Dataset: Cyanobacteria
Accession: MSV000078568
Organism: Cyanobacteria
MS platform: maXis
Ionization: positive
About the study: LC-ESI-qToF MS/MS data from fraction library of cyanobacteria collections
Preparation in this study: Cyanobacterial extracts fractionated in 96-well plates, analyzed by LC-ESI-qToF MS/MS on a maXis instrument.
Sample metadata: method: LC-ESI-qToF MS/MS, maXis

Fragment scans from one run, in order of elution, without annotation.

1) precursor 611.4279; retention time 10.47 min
[159.977,11]
[185.141,9]
[272.132,9]
[336.930,15]
[338.960,10]
[419.037,10]
[576.382,10]
[609.285,9]
[609.442,17]
[611.420,100]

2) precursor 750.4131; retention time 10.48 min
[226.950,13]
[323.004,8]
[709.380,100]
[710.384,71]
[711.382,56]
[712.378,35]
[713.375,9]
[747.570,10]
[747.845,10]
[748.530,9]

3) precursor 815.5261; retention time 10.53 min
[226.954,100]
[264.905,57]
[353.264,46]
[387.923,49]
[445.297,52]
[447.918,56]
[559.288,52]
[591.492,57]
[812.635,65]
[812.685,49]

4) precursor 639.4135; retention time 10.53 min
[176.020,9]
[226.952,11]
[256.239,10]
[283.262,22]
[289.150,9]
[311.296,10]
[560.049,9]
[569.305,16]
[637.385,9]
[639.408,100]

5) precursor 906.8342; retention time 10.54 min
[190.841,15]
[226.952,25]
[362.927,46]
[430.911,21]
[494.566,100]
[587.268,23]
[631.249,51]
[632.258,36]
[702.867,15]
[770.855,19]

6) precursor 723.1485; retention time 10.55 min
[134.999,6]
[167.010,6]
[226.950,10]
[307.189,6]
[442.291,5]
[719.814,12]
[720.819,6]
[721.463,8]
[721.511,13]
[723.139,100]

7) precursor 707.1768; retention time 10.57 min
[223.062,1]
[226.950,1]
[357.065,1]
[371.099,3]
[372.103,2]
[373.097,2]
[374.102,1]
[445.119,1]
[446.120,2]
[707.168,100]

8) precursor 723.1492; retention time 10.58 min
[158.984,4]
[247.205,4]
[265.171,4]
[398.272,4]
[430.908,5]
[704.973,4]
[719.819,7]
[721.475,6]
[721.515,6]
[723.142,100]

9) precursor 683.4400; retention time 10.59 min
[226.948,18]
[311.296,13]
[359.030,14]
[429.082,14]
[498.099,8]
[570.824,8]
[613.332,15]
[651.410,9]
[681.500,8]
[683.432,100]

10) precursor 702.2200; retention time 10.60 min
[158.965,100]
[207.033,47]
[226.951,54]
[355.065,49]
[362.926,81]
[371.101,78]
[430.917,73]
[445.117,54]
[446.118,47]
[566.878,45]

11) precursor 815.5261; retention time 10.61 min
[158.966,19]
[226.950,16]
[362.924,13]
[425.122,12]
[534.263,15]
[535.270,16]
[536.273,12]
[579.300,20]
[591.503,13]
[815.514,100]

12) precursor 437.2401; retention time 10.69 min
[184.894,10]
[253.880,10]
[271.151,10]
[320.850,9]
[368.824,9]
[370.944,10]
[434.287,26]
[435.256,11]
[435.294,10]
[437.235,100]

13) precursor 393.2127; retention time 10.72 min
[120.991,5]
[149.024,6]
[158.963,6]
[216.925,6]
[254.886,5]
[256.936,5]
[291.258,6]
[350.062,5]
[390.268,7]
[393.210,100]

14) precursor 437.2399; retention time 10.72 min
[129.049,9]
[173.080,11]
[184.887,11]
[219.250,8]
[270.971,10]
[315.156,9]
[320.864,16]
[374.259,8]
[389.186,8]
[437.235,100]

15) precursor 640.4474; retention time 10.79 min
[127.034,9]
[226.947,14]
[272.198,10]
[283.265,19]
[284.271,10]
[430.916,12]
[437.200,10]
[637.959,17]
[638.372,10]
[640.441,100]

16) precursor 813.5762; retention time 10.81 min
[200.957,31]
[226.949,58]
[362.925,31]
[430.912,32]
[534.258,44]
[535.276,82]
[536.268,51]
[591.313,25]
[811.557,29]
[813.565,100]

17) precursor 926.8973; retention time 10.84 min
[430.913,7]
[494.563,100]
[495.570,28]
[496.573,8]
[565.243,8]
[593.276,11]
[653.314,8]
[922.007,25]
[923.011,57]
[924.027,22]

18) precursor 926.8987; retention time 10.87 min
[158.961,10]
[226.951,30]
[494.565,100]
[495.566,37]
[496.566,10]
[593.272,9]
[593.309,9]
[922.010,18]
[923.010,33]
[924.011,15]

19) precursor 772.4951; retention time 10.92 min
[134.027,14]
[158.963,16]
[226.952,100]
[362.925,42]
[431.915,14]
[498.896,31]
[537.906,20]
[635.860,17]
[763.196,14]
[772.490,48]

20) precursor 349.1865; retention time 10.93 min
[157.083,5]
[160.135,7]
[203.132,6]
[258.153,5]
[289.163,5]
[321.143,6]
[333.158,5]
[346.241,5]
[347.226,14]
[349.184,100]

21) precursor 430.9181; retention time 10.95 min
[158.964,18]
[224.936,8]
[226.951,100]
[311.291,14]
[312.304,9]
[362.926,20]
[415.248,12]
[429.243,10]
[429.317,26]
[429.366,16]

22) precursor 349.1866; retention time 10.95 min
[129.992,4]
[133.089,5]
[216.120,4]
[218.181,4]
[306.879,4]
[347.174,4]
[347.215,6]
[347.253,4]
[349.183,100]

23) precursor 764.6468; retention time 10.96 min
[226.951,13]
[236.150,45]
[237.152,13]
[474.383,45]
[475.387,13]
[494.562,12]
[495.577,16]
[498.375,18]
[526.440,18]
[764.636,100]

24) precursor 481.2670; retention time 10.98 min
[144.139,7]
[175.959,7]
[226.949,9]
[243.942,6]
[285.291,7]
[301.060,6]
[355.197,8]
[441.298,33]
[478.321,9]
[481.263,100]

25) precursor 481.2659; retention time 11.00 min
[228.236,18]
[256.260,12]
[289.190,12]
[314.081,12]
[418.309,14]
[441.295,78]
[442.300,17]
[478.278,13]
[478.452,16]
[481.262,100]

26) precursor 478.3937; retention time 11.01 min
[226.958,26]
[228.240,47]
[256.260,67]
[289.231,28]
[441.301,100]
[442.304,27]
[451.437,27]
[470.528,27]
[475.290,28]
[475.323,34]

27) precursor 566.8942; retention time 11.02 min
[158.964,100]
[226.951,91]
[294.940,49]
[362.923,80]
[430.912,34]
[439.867,16]
[495.301,18]
[530.157,17]
[565.245,21]
[565.356,51]

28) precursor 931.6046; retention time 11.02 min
[455.308,17]
[494.564,65]
[495.568,100]
[496.574,22]
[521.250,15]
[565.240,25]
[593.271,19]
[594.276,26]
[654.297,20]
[931.595,62]

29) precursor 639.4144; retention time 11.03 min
[188.894,46]
[197.978,42]
[226.953,43]
[265.989,41]
[271.148,57]
[283.263,99]
[301.216,46]
[311.292,100]
[401.129,41]
[569.309,60]

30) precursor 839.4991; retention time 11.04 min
[158.963,15]
[226.952,61]
[362.925,21]
[430.916,19]
[494.568,10]
[566.887,10]
[583.253,57]
[585.259,14]
[702.867,13]
[839.491,100]

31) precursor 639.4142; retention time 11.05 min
[129.982,10]
[214.150,13]
[226.951,18]
[266.005,12]
[436.947,11]
[508.740,10]
[569.320,16]
[604.358,10]
[637.384,15]
[639.406,100]

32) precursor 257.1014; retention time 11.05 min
[90.978,10]
[173.135,8]
[238.052,8]
[255.188,6]
[257.099,100]

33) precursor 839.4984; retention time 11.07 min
[226.950,77]
[352.897,11]
[362.929,17]
[430.911,20]
[566.889,21]
[583.250,22]
[584.249,20]
[585.255,11]
[702.864,18]
[839.490,100]

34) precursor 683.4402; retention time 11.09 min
[133.082,8]
[150.127,13]
[158.963,9]
[226.951,14]
[311.302,8]
[447.349,13]
[613.488,10]
[667.478,8]
[681.364,12]
[683.435,100]

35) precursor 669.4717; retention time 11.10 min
[163.154,11]
[226.951,40]
[283.263,35]
[311.293,44]
[362.927,14]
[430.919,16]
[645.643,11]
[667.399,38]
[667.542,13]
[669.464,100]

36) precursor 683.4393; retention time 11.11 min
[107.975,8]
[226.950,13]
[255.198,8]
[446.352,14]
[613.329,12]
[614.336,9]
[641.508,7]
[679.428,8]
[681.393,11]
[683.431,100]

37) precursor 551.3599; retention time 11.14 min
[134.115,11]
[226.952,13]
[243.943,12]
[261.181,10]
[437.196,10]
[481.262,32]
[504.307,10]
[548.576,13]
[549.358,13]
[551.355,100]

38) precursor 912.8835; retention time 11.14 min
[226.954,24]
[494.564,100]
[495.571,41]
[496.563,9]
[537.221,9]
[631.250,7]
[840.495,10]
[909.640,8]
[910.650,6]
[910.700,7]

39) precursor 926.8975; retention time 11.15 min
[226.952,22]
[430.912,7]
[494.564,100]
[495.570,32]
[496.571,7]
[565.247,13]
[593.285,7]
[653.297,7]
[923.012,57]
[924.015,25]

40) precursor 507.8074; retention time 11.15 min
[424.158,28]
[437.238,100]
[438.238,30]
[439.143,35]
[441.294,62]
[442.298,33]
[469.326,38]
[474.312,28]
[481.530,28]
[505.333,36]

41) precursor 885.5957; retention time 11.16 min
[226.953,30]
[294.938,24]
[494.563,56]
[495.566,36]
[533.259,29]
[592.265,23]
[606.277,44]
[607.286,94]
[608.294,35]
[885.589,100]

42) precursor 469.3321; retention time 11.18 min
[116.051,17]
[172.115,20]
[184.979,13]
[265.965,31]
[266.957,11]
[356.319,11]
[466.528,16]
[466.807,20]
[467.530,22]
[469.328,100]

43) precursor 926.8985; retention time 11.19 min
[160.965,7]
[226.948,17]
[494.565,100]
[495.566,47]
[565.236,11]
[651.877,9]
[653.301,12]
[922.008,22]
[923.013,62]
[924.011,21]

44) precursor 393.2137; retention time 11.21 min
[149.025,5]
[158.963,12]
[226.953,6]
[251.044,4]
[328.200,4]
[390.260,4]
[391.142,5]
[391.186,6]
[391.242,5]
[393.209,100]

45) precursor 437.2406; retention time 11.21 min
[232.979,5]
[301.143,5]
[320.861,13]
[326.252,6]
[371.169,14]
[393.216,5]
[434.283,19]
[435.218,6]
[435.300,5]
[437.236,100]

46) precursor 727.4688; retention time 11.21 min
[95.091,43]
[226.955,44]
[252.882,41]
[257.144,45]
[376.260,42]
[447.918,41]
[488.389,49]
[647.318,48]
[685.435,100]
[725.478,56]

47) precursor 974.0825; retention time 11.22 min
[226.953,24]
[294.938,11]
[362.921,10]
[430.914,9]
[494.564,100]
[495.575,23]
[496.572,11]
[838.833,20]
[839.483,13]
[932.446,9]

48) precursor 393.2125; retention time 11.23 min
[105.077,5]
[120.986,7]
[129.987,5]
[149.024,5]
[239.851,4]
[287.211,4]
[378.801,4]
[385.152,5]
[391.189,14]
[393.209,100]

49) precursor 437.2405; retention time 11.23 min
[134.890,7]
[167.036,6]
[252.877,6]
[303.111,8]
[371.160,6]
[390.349,6]
[434.295,14]
[435.209,10]
[435.289,8]
[437.236,100]

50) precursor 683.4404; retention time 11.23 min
[236.149,10]
[446.345,13]
[475.379,9]
[494.566,9]
[607.852,8]
[613.341,10]
[641.442,8]
[679.450,8]
[680.474,10]
[683.435,100]

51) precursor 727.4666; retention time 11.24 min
[226.947,8]
[492.249,7]
[520.582,7]
[524.827,9]
[559.051,7]
[657.373,11]
[679.133,7]
[723.461,7]
[725.757,8]
[727.458,100]

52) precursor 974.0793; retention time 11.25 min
[226.952,39]
[362.924,21]
[430.912,16]
[441.294,13]
[494.564,100]
[495.565,50]
[702.862,10]
[838.839,16]
[839.492,36]
[907.502,10]

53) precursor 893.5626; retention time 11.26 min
[226.951,7]
[537.909,4]
[539.240,100]
[540.245,26]
[541.246,15]
[571.291,4]
[615.266,4]
[893.552,49]

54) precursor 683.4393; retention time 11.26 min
[236.148,18]
[349.173,8]
[362.912,7]
[428.406,10]
[446.346,36]
[447.358,8]
[474.377,14]
[634.892,9]
[681.916,7]
[683.430,100]

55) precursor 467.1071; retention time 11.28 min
[466.538,1]
[467.102,100]

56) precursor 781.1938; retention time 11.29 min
[225.044,2]
[226.953,3]
[299.065,3]
[301.063,3]
[357.073,2]
[371.099,4]
[372.101,2]
[446.119,3]
[699.547,2]
[781.187,100]

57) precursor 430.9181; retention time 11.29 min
[158.964,19]
[201.146,8]
[226.951,100]
[311.289,11]
[415.257,11]
[416.260,10]
[429.173,9]
[429.261,10]
[429.322,23]
[429.370,27]

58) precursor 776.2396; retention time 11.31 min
[223.063,42]
[267.000,43]
[281.051,48]
[299.061,36]
[355.069,68]
[371.100,100]
[372.101,32]
[373.095,31]
[445.119,45]
[503.104,38]

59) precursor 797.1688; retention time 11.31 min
[158.969,14]
[226.951,19]
[362.936,14]
[467.102,16]
[541.114,15]
[727.467,12]
[793.568,14]
[795.255,15]
[795.553,13]
[797.162,100]

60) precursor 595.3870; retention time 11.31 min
[158.961,11]
[226.947,13]
[296.339,9]
[337.133,9]
[362.927,11]
[509.284,9]
[525.284,23]
[526.287,11]
[593.438,12]
[595.378,100]

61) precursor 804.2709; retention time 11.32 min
[158.963,25]
[226.950,70]
[359.056,29]
[371.103,19]
[430.915,23]
[541.117,30]
[542.116,42]
[543.124,26]
[801.587,23]
[804.265,100]

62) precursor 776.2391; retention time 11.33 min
[223.062,36]
[267.000,31]
[285.008,38]
[297.083,27]
[355.069,71]
[359.025,35]
[371.103,100]
[373.101,33]
[389.111,31]
[445.118,43]

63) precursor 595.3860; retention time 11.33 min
[158.960,17]
[226.948,24]
[227.952,14]
[254.140,9]
[347.186,9]
[525.285,16]
[526.283,10]
[592.402,13]
[593.444,11]
[595.382,100]

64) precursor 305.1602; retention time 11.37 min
[181.021,3]
[212.232,3]
[230.893,3]
[287.815,3]
[289.018,4]
[303.106,6]
[303.138,4]
[303.174,2]
[303.219,2]
[305.157,100]

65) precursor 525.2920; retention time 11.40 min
[184.891,12]
[226.956,9]
[270.316,13]
[455.315,10]
[480.506,16]
[483.397,9]
[522.343,11]
[522.596,100]
[523.596,63]
[525.287,68]

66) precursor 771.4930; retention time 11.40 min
[158.966,25]
[226.952,64]
[362.928,16]
[430.916,20]
[498.898,31]
[566.888,11]
[634.865,20]
[705.449,11]
[769.495,12]
[771.483,100]

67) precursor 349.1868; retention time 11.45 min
[188.105,4]
[201.943,5]
[208.969,4]
[293.171,4]
[334.158,5]
[347.127,3]
[347.169,14]
[347.216,3]
[347.263,4]
[349.183,100]

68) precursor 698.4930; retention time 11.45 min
[158.966,22]
[158.990,28]
[226.951,66]
[253.066,22]
[311.296,49]
[362.928,27]
[430.913,100]
[566.880,34]
[696.508,28]
[696.662,40]

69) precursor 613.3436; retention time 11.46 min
[189.132,12]
[227.201,10]
[270.988,12]
[336.939,14]
[355.238,11]
[415.254,13]
[543.923,11]
[581.367,11]
[611.324,24]
[613.342,100]

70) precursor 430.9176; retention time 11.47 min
[121.100,7]
[151.122,7]
[158.965,21]
[175.081,7]
[226.951,100]
[384.263,7]
[415.252,9]
[429.244,19]
[429.320,17]
[429.364,10]

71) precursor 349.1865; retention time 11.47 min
[140.106,4]
[160.133,11]
[212.993,4]
[294.675,3]
[309.842,3]
[330.251,5]
[332.283,4]
[347.166,4]
[349.183,100]

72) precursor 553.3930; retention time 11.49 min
[254.287,12]
[313.178,24]
[314.182,11]
[483.266,13]
[505.285,9]
[509.976,10]
[550.627,52]
[551.352,100]
[551.630,36]
[553.387,97]

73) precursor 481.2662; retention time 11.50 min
[149.023,9]
[226.953,17]
[228.231,8]
[338.285,9]
[343.702,8]
[406.199,8]
[441.294,26]
[442.294,13]
[478.283,14]
[481.262,100]

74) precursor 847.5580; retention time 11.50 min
[496.578,11]
[523.322,23]
[524.330,11]
[675.968,11]
[779.567,100]
[780.565,51]
[781.573,20]
[808.007,14]
[843.699,11]
[844.693,13]

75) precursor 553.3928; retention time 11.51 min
[97.103,13]
[122.096,15]
[141.055,11]
[254.284,14]
[313.182,32]
[550.627,46]
[551.351,100]
[551.635,27]
[551.825,16]
[553.389,77]

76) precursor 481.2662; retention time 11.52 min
[104.991,8]
[266.278,8]
[349.270,8]
[389.166,10]
[399.167,8]
[418.301,7]
[421.228,7]
[436.352,7]
[441.296,12]
[481.261,100]

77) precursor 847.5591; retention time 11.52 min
[226.948,17]
[497.307,12]
[523.322,11]
[779.563,100]
[780.562,47]
[781.572,14]
[782.582,12]
[843.492,9]
[844.525,11]
[844.607,11]

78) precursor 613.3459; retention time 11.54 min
[177.120,8]
[179.000,8]
[255.240,10]
[296.993,9]
[331.207,8]
[379.146,9]
[610.359,11]
[610.406,9]
[611.426,8]
[613.338,100]

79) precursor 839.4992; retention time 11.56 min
[226.951,100]
[277.182,14]
[362.927,16]
[430.910,20]
[566.881,16]
[583.254,37]
[585.450,17]
[634.865,17]
[702.861,22]
[772.487,15]

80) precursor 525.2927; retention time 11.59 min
[144.075,6]
[182.903,8]
[252.875,6]
[254.156,8]
[270.311,10]
[478.326,6]
[522.594,72]
[523.281,6]
[523.605,32]
[525.288,100]

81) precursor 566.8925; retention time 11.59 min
[158.964,30]
[226.951,100]
[282.314,39]
[294.938,28]
[362.924,61]
[430.915,37]
[430.997,22]
[510.546,26]
[554.679,19]
[563.847,30]

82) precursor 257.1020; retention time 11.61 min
[90.970,4]
[120.984,4]
[186.101,5]
[207.206,5]
[235.092,5]
[239.152,6]
[241.163,5]
[255.118,5]
[255.195,4]
[257.099,100]

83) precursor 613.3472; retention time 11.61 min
[205.072,9]
[283.265,9]
[290.882,9]
[320.872,9]
[337.996,12]
[411.289,9]
[543.357,11]
[611.324,11]
[611.422,18]
[613.341,100]

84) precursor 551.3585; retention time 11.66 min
[199.099,11]
[226.947,14]
[254.279,17]
[265.963,12]
[298.335,13]
[464.522,12]
[481.264,17]
[539.199,12]
[548.576,12]
[551.353,100]

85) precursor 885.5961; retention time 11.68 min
[226.950,38]
[447.900,19]
[455.319,19]
[494.564,27]
[495.565,20]
[606.288,41]
[607.290,71]
[608.291,19]
[815.504,23]
[885.591,100]

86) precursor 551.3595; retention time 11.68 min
[246.140,9]
[268.303,14]
[298.358,16]
[348.994,10]
[420.265,11]
[480.513,9]
[481.259,37]
[527.992,10]
[549.335,10]
[551.356,100]

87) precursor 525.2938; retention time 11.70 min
[207.123,12]
[269.332,15]
[298.363,13]
[357.150,13]
[484.365,12]
[522.359,15]
[522.598,100]
[522.682,12]
[523.306,14]
[523.599,52]

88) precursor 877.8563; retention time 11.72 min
[226.954,15]
[534.258,34]
[535.261,36]
[592.263,20]
[593.273,31]
[594.276,74]
[595.282,84]
[596.278,28]
[873.578,100]
[874.577,62]

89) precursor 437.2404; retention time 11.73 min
[164.977,9]
[184.889,9]
[219.130,9]
[254.877,10]
[287.154,17]
[320.861,8]
[434.222,10]
[435.217,21]
[435.287,13]
[437.234,100]

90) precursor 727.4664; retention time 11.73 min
[226.952,8]
[386.204,7]
[521.387,7]
[665.552,8]
[685.435,56]
[686.434,26]
[687.442,8]
[725.178,8]
[725.436,10]
[727.461,100]

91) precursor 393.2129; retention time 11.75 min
[158.964,18]
[205.080,5]
[217.891,5]
[226.952,6]
[259.915,5]
[323.215,5]
[332.258,7]
[349.186,6]
[390.262,7]
[393.210,100]

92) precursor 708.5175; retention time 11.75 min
[226.951,28]
[439.199,14]
[495.266,100]
[496.267,28]
[551.328,25]
[552.328,19]
[663.453,54]
[664.453,44]
[665.451,19]
[708.507,47]

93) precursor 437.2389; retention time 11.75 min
[184.890,5]
[233.979,5]
[268.318,5]
[301.164,4]
[321.857,5]
[371.164,6]
[373.213,6]
[397.117,5]
[435.184,9]
[437.236,100]

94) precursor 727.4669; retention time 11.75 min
[226.953,5]
[252.882,4]
[685.433,100]
[685.572,4]
[686.436,43]
[687.435,13]
[727.457,27]

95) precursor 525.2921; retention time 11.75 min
[158.954,7]
[209.041,7]
[325.057,7]
[329.178,7]
[350.189,7]
[494.283,9]
[522.259,7]
[522.593,67]
[523.598,48]
[525.285,100]

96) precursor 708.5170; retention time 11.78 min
[439.200,24]
[495.265,100]
[496.269,44]
[551.326,53]
[552.327,27]
[607.396,24]
[663.451,83]
[664.456,33]
[665.460,17]
[708.508,73]

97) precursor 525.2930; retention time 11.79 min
[130.157,9]
[232.132,11]
[254.277,8]
[271.295,8]
[320.867,11]
[437.146,8]
[522.348,9]
[522.594,59]
[523.599,59]
[525.286,100]

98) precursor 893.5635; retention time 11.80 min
[226.951,9]
[227.090,5]
[231.082,5]
[498.909,5]
[539.242,100]
[540.242,46]
[541.247,10]
[615.255,7]
[616.263,6]
[893.555,48]

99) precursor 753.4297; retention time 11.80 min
[226.951,23]
[419.251,14]
[431.291,10]
[683.427,10]
[684.485,10]
[685.433,100]
[686.437,52]
[687.446,21]
[712.370,13]
[753.424,22]

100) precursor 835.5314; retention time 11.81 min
[158.968,6]
[173.078,100]
[174.083,11]
[175.083,6]
[226.951,33]
[294.942,8]
[430.921,11]
[583.247,6]
[634.866,6]
[702.870,8]
